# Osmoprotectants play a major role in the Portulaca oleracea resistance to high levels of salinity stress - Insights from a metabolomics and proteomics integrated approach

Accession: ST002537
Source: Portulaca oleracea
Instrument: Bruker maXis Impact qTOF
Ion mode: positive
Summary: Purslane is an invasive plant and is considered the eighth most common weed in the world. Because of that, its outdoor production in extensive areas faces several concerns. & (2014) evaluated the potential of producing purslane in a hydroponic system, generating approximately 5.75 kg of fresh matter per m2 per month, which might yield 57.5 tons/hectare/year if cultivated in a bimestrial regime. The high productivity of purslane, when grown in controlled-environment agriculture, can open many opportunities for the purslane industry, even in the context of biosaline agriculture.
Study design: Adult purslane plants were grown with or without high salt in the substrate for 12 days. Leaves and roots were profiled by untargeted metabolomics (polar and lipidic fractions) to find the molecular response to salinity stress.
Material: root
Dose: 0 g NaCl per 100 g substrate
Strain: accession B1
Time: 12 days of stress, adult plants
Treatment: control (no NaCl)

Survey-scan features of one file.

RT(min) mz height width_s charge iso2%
6.94 327.2 1.6e3 7 - -
6.94 486.3 1.2e3 47 - -
6.94 781.0 1.0e3 7 - -
6.97 482.4 1.1e3 59 - -
6.97 1030.1 8.6e2 10 - -
6.98 868.1 9.8e2 11 - -
6.98 438.4 9.7e2 7 - -
6.98 751.5 9.2e2 4 - -
6.98 733.2 8.7e2 4 - -
6.99 926.2 1.0e3 5 - -
6.99 664.5 8.7e2 26 - -
6.99 330.2 8.3e2 3 - -
7.00 896.6 9.6e2 11 - -
7.01 285.0 2.3e3 39 - -
7.01 810.1 8.6e2 6 - -
7.02 836.3 1.5e3 17 - -
7.02 406.3 8.9e2 10 - -
7.03 362.9 1.5e3 3 - -
7.03 699.5 1.1e3 53 - -
7.03 479.2 8.6e2 4 - -
7.04 327.2 1.6e3 7 - -
7.04 324.2 1.1e3 32 - -
7.04 984.2 9.3e2 10 - -
7.04 817.3 9.3e2 11 - -
7.04 689.7 9.1e2 4 - -
7.04 1010.7 8.8e2 13 - -
7.05 289.2 1.9e3 12 - -
7.05 509.8 8.3e2 5 - -
7.07 778.6 9.8e2 22 - -
7.07 461.4 9.1e2 20 - -
7.08 471.8 1.8e3 6 - -
7.08 874.9 9.2e2 33 - -
7.09 747.9 8.5e2 12 - -
7.09 307.2 2.4e3 3 - -
7.10 913.7 9.3e2 16 - -
7.11 762.6 1.9e3 8 - -
7.11 362.9 1.4e3 7 - -
7.11 855.6 1.2e3 63 - -
7.11 816.9 1.1e3 22 - -
7.12 353.3 1.1e3 54 - -
